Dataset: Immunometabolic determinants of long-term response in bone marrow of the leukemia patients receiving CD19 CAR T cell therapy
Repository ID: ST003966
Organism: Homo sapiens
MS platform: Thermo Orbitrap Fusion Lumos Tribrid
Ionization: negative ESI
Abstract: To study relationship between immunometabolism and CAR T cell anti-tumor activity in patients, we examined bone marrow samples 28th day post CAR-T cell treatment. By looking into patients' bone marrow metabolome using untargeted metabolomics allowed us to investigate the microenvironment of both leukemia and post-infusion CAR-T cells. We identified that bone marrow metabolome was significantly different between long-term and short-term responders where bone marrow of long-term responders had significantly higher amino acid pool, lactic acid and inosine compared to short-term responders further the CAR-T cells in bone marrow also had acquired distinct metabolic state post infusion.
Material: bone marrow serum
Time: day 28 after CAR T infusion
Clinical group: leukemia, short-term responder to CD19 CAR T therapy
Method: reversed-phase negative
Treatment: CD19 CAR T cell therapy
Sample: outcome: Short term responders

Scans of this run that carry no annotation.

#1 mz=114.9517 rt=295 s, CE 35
m/z	41.022	41.998	43.046	44.998	47.002	68.995	97.931	106.012	114.951
relative abundance	4	8	4	15	15	27	30	4	100

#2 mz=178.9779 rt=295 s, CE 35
m/z	44.998	47.008	84.990	88.988	90.998	134.888	134.987
relative abundance	100	20	4	8	41	4	21

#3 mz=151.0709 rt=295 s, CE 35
m/z	44.998	86.051	88.066	106.077	151.070
relative abundance	8	35	100	74	11

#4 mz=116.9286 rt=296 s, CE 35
m/z	73.029	99.925	116.928
relative abundance	12	100	56

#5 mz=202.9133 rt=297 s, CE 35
m/z	44.998	111.082	113.061	130.932	144.943	152.044	172.116	200.767
relative abundance	100	53	47	53	49	44	53	48

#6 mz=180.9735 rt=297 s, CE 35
m/z	44.998	49.003	90.904	92.919	92.993	112.985	136.983
relative abundance	100	25	4	20	42	5	17

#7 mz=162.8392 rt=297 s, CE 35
m/z	43.012	44.998	46.992	83.097	86.099	118.918	118.992	134.913	145.890	162.838
relative abundance	14	100	17	17	15	61	90	50	22	59

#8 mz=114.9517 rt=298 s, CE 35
m/z	41.998	44.998	47.002	50.913	64.014	68.995	68.997	71.014	97.931	108.868	109.099	114.951
relative abundance	8	19	19	4	5	26	9	7	32	5	5	100

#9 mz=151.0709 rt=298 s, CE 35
m/z	44.998	86.051	88.066	106.077	151.070
relative abundance	5	38	100	62	10

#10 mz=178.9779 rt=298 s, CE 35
m/z	44.998	47.008	60.993	88.987	90.998	134.987
relative abundance	100	30	7	10	51	23

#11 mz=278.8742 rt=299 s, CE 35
m/z	57.054	152.928	194.889	222.883
relative abundance	10	12	100	89

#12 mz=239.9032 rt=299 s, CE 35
m/z	67.878	102.716	102.793	149.571	149.579	149.587	149.596	149.604	149.613	149.623	149.632	149.641	149.649	178.293
relative abundance	13	13	13	18	14	18	27	51	83	100	64	40	23	17

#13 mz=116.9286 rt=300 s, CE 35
m/z	73.029	99.925	116.928
relative abundance	11	100	59

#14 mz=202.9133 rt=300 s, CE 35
m/z	44.998	73.986	75.005	176.154	194.143
relative abundance	70	55	100	64	55

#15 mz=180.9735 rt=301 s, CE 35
m/z	44.998	49.004	68.995	90.904	92.919	92.993	112.985	136.983
relative abundance	100	30	7	4	23	47	6	21

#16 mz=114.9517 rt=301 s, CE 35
m/z	41.998	44.998	47.002	47.898	48.930	50.080	68.995	71.014	80.085	92.884	97.931	114.951
relative abundance	5	15	11	4	4	4	21	5	4	4	25	100

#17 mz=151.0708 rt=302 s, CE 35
m/z	44.998	63.003	86.051	88.066	106.077	151.070
relative abundance	10	4	37	100	77	8

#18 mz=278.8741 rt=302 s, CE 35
m/z	56.073	88.057	194.889	222.883
relative abundance	11	12	100	90

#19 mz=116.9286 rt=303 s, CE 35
m/z	73.029	99.925	116.928
relative abundance	13	100	57

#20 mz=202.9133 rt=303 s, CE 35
m/z	41.065	44.998	50.972	64.898	94.992	124.033	168.172	182.025
relative abundance	55	100	67	58	64	68	64	56

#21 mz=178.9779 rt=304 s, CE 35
m/z	44.998	47.008	84.990	90.924	90.998	134.987
relative abundance	100	21	4	4	43	24

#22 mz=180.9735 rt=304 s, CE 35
m/z	44.998	49.003	90.904	92.919	92.993	112.985	136.983
relative abundance	100	32	6	26	46	6	19

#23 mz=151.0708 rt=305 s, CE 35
m/z	44.998	86.051	88.066	106.077	120.884	151.070
relative abundance	8	41	100	78	4	12

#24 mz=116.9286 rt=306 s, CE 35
m/z	73.029	99.925	116.928
relative abundance	13	100	49

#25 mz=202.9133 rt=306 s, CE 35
m/z	97.882	143.832	170.082	188.082
relative abundance	88	100	97	96

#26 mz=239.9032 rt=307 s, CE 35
m/z	52.126	106.451	149.579	149.587	149.596	149.604	149.613	149.623	149.632	149.641	149.649	149.658	178.294	223.657
relative abundance	15	14	19	16	18	54	76	100	61	37	18	20	28	15

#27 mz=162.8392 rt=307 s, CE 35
m/z	44.998	45.914	59.013	64.092	101.031	103.102	106.051	118.918	118.992	134.913	145.890	162.838
relative abundance	100	17	17	16	20	17	16	94	89	65	21	72

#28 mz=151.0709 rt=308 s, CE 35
m/z	44.998	86.051	88.066	106.077	151.070
relative abundance	6	37	100	60	11

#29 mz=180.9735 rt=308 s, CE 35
m/z	44.998	49.004	68.995	90.904	92.919	92.993	112.985	136.983
relative abundance	100	27	4	5	25	50	5	18

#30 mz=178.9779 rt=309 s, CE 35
m/z	44.998	47.008	90.998	134.987
relative abundance	100	26	43	22

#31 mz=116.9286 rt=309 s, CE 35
m/z	73.029	99.925	116.928
relative abundance	15	100	55

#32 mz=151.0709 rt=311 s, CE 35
m/z	44.998	63.003	86.051	88.066	106.077	151.070
relative abundance	10	4	40	100	71	13

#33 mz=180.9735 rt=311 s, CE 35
m/z	44.998	49.003	68.995	90.904	92.919	92.993	136.983
relative abundance	100	29	5	6	20	50	19

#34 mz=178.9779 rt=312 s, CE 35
m/z	44.998	47.008	90.998	94.993	134.987
relative abundance	100	24	44	6	22

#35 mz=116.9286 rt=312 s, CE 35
m/z	73.029	99.925	116.928
relative abundance	16	100	57

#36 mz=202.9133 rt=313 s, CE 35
m/z	57.923	75.005	114.019	186.030
relative abundance	54	100	50	48

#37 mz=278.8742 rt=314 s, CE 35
m/z	121.901	146.125	152.927	194.889	222.883
relative abundance	16	15	17	100	89

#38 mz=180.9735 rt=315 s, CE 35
m/z	44.998	49.004	68.995	90.904	92.919	92.993	112.985	136.983
relative abundance	100	28	5	5	26	41	4	19

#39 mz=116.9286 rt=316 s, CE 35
m/z	73.029	99.925	116.928
relative abundance	17	100	58

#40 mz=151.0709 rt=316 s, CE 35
m/z	86.051	88.066	106.077	151.070
relative abundance	37	100	67	9

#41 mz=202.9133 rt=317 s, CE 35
m/z	66.039	68.899	75.005	108.907	116.947
relative abundance	62	56	100	51	59

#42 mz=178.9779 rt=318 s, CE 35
m/z	44.998	47.008	59.013	90.998	134.987
relative abundance	100	21	4	42	24

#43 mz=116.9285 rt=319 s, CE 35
m/z	73.029	99.925	116.928
relative abundance	12	100	58

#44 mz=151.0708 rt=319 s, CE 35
m/z	44.998	86.051	88.066	106.077	151.070
relative abundance	5	38	100	67	7

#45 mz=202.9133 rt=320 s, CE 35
m/z	44.998	50.951	75.005	77.093	89.880	180.164	194.926
relative abundance	76	46	100	43	49	46	45

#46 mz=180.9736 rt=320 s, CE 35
m/z	44.998	49.003	68.995	90.904	92.919	92.993	112.985	136.983
relative abundance	100	28	6	6	24	43	5	20

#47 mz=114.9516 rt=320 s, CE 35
m/z	41.998	44.971	44.998	45.008	47.002	68.995	71.013	97.931	101.979	109.889	114.951
relative abundance	14	4	15	4	13	23	8	35	5	4	100

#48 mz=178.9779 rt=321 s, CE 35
m/z	44.998	47.008	90.998	92.995	134.987
relative abundance	100	23	41	4	27

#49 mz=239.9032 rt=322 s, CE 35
m/z	43.721	50.150	50.728	57.246	67.186	75.916	81.738	86.158	94.329	105.402	108.659	138.310	167.918	178.297
relative abundance	25	26	32	27	27	25	27	27	29	29	24	27	35	100

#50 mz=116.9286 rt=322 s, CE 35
m/z	71.050	73.029	99.925	116.928
relative abundance	5	13	100	57

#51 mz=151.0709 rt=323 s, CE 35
m/z	44.998	86.051	88.066	106.077	151.070
relative abundance	6	38	100	65	11

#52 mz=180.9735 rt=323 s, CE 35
m/z	44.998	49.004	68.995	90.904	92.919	92.993	112.985	136.983
relative abundance	100	30	6	7	23	47	6	19

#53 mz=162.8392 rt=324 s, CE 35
m/z	44.998	68.917	72.993	95.943	99.862	101.114	107.854	110.976	118.918	118.992	119.049	134.913	145.890	162.838
relative abundance	100	19	22	21	18	17	18	18	77	98	27	30	21	81

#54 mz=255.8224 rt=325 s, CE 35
m/z	45.675	149.577	149.586	149.594	149.603	149.612	149.622	149.632	149.641	149.649	168.443	178.293	178.300	219.844
relative abundance	12	12	17	18	43	68	91	59	39	17	12	17	15	100

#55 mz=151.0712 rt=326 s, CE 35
m/z	44.998	86.051	88.066	106.077	151.070
relative abundance	5	45	100	67	8

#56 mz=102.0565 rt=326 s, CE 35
m/z	42.319	47.596	47.857	50.263	50.318	50.728	50.931	59.810	70.343	92.204	98.834	100.298	102.055
relative abundance	2	2	2	2	2	4	2	2	2	2	3	2	100

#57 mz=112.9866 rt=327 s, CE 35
m/z	44.998	68.995
relative abundance	43	100

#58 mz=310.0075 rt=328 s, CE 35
m/z	96.940	98.956	114.951	123.951	133.972	153.998	166.982	179.977	184.992	192.014	217.993	236.004	238.019	263.998
relative abundance	19	12	100	32	7	15	9	23	6	10	16	12	40	54

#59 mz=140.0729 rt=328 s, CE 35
m/z	41.998	44.995	44.998	55.019	57.943	82.029	84.045	88.048	112.040	112.076	121.126	140.071
relative abundance	54	26	46	62	26	59	35	29	45	100	28	69

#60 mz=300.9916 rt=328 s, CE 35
m/z	52.081	60.071	62.943	74.037	92.956	114.951	163.096	164.948	169.954	185.014	203.024	211.833	213.008
relative abundance	29	34	33	33	34	38	36	32	34	41	100	35	35

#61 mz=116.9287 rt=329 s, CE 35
m/z	73.029	99.925	116.928
relative abundance	13	100	63

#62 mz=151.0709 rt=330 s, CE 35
m/z	44.998	86.051	88.066	106.077	151.070
relative abundance	6	39	100	76	16

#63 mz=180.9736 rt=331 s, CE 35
m/z	44.998	49.003	68.995	92.919	92.993	136.983
relative abundance	100	25	6	26	38	19

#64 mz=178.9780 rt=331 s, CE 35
m/z	44.998	47.008	90.998	92.995	134.987
relative abundance	100	21	35	5	16

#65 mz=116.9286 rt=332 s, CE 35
m/z	73.029	99.925	116.928
relative abundance	12	100	62

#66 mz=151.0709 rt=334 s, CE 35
m/z	44.998	86.051	88.066	106.077	151.070
relative abundance	10	45	100	74	9

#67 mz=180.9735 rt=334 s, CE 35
m/z	44.998	49.004	68.995	92.919	92.993	136.983
relative abundance	100	28	5	19	45	15

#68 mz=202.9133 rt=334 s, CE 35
m/z	44.998	73.902	75.005	85.100	102.055	105.941	116.948	123.040
relative abundance	41	31	54	34	100	31	37	29

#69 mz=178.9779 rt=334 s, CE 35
m/z	44.998	47.008	84.990	90.998	92.995	134.987
relative abundance	100	20	4	36	5	22

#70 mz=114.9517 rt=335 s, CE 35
m/z	41.003	41.998	42.054	44.998	47.002	68.995	90.116	97.931	104.892	114.951
relative abundance	7	14	5	15	12	29	5	28	6	100

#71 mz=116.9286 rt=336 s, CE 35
m/z	73.029	99.925	116.928
relative abundance	12	100	57

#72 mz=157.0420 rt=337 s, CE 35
m/z	41.998	43.018	58.993	89.024	157.041
relative abundance	100	4	6	12	7

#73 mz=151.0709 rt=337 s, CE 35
m/z	44.998	86.051	88.066	106.077	151.070
relative abundance	7	41	100	73	11

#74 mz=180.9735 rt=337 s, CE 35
m/z	44.998	49.004	68.995	90.904	92.919	92.993	112.985	136.983
relative abundance	100	25	6	5	20	40	4	17

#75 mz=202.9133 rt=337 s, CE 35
m/z	44.998	68.021	73.004	75.005	80.952	84.944	102.056	190.245
relative abundance	85	68	70	95	71	76	100	71

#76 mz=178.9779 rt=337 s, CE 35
m/z	44.998	47.008	90.998	134.987
relative abundance	100	20	41	20

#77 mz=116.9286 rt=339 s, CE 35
m/z	73.029	99.925	116.928
relative abundance	10	100	51

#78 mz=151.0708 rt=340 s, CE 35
m/z	44.998	86.051	88.066	106.077	151.070
relative abundance	5	39	100	76	10

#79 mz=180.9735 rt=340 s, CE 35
m/z	44.998	49.003	68.995	90.904	92.919	92.993	112.985	136.983
relative abundance	100	25	5	5	19	39	5	17

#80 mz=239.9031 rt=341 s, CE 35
m/z	43.193	46.501	47.190	47.818	50.728	121.025	121.208	151.923	162.624	164.988	178.299
relative abundance	33	31	31	33	43	37	36	69	34	32	100

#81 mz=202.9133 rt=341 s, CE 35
m/z	44.998	59.014	75.005	76.996	102.056	116.947	121.029
relative abundance	49	64	100	62	50	52	62

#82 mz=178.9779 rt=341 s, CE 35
m/z	44.998	47.008	84.990	90.998	92.995	134.987
relative abundance	100	19	6	41	7	19

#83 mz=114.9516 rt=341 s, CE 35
m/z	41.998	44.972	44.998	47.002	47.914	68.995	69.999	97.931	114.951
relative abundance	10	5	21	18	5	27	5	45	100

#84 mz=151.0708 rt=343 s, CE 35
m/z	86.051	88.066	106.077	151.070
relative abundance	35	100	74	18

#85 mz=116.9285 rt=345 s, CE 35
m/z	71.050	73.029	99.925	116.928
relative abundance	53	14	100	57

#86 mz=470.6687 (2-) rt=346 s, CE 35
m/z	127.051	128.035	137.071	141.066	167.045	185.056	265.129	283.140	397.183	452.657	461.662	462.163	470.667	609.226
relative abundance	9	70	12	31	13	76	54	80	43	16	56	20	100	10

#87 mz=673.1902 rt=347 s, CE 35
m/z	116.050	153.962	171.973	203.082	209.975	210.983	228.014	237.014	283.019	301.030	340.040	395.073	469.098	596.201
relative abundance	7	45	11	7	7	100	28	46	26	19	81	7	100	6

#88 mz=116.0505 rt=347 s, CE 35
m/z	41.998	43.934	79.900	99.925	116.050
relative abundance	29	8	8	100	39

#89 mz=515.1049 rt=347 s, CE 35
m/z	112.051	153.962	173.942	210.983	228.014	237.014	242.124	332.856	449.974	462.365
relative abundance	39	58	37	100	46	62	40	41	48	37

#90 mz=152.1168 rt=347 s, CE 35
m/z	44.998	64.999	79.076	152.116
relative abundance	68	46	34	100

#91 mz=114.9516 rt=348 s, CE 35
m/z	41.998	44.998	47.002	48.993	52.984	68.995	71.013	97.931	101.978	109.890	111.035	114.951
relative abundance	14	21	22	6	6	48	13	46	6	5	5	100
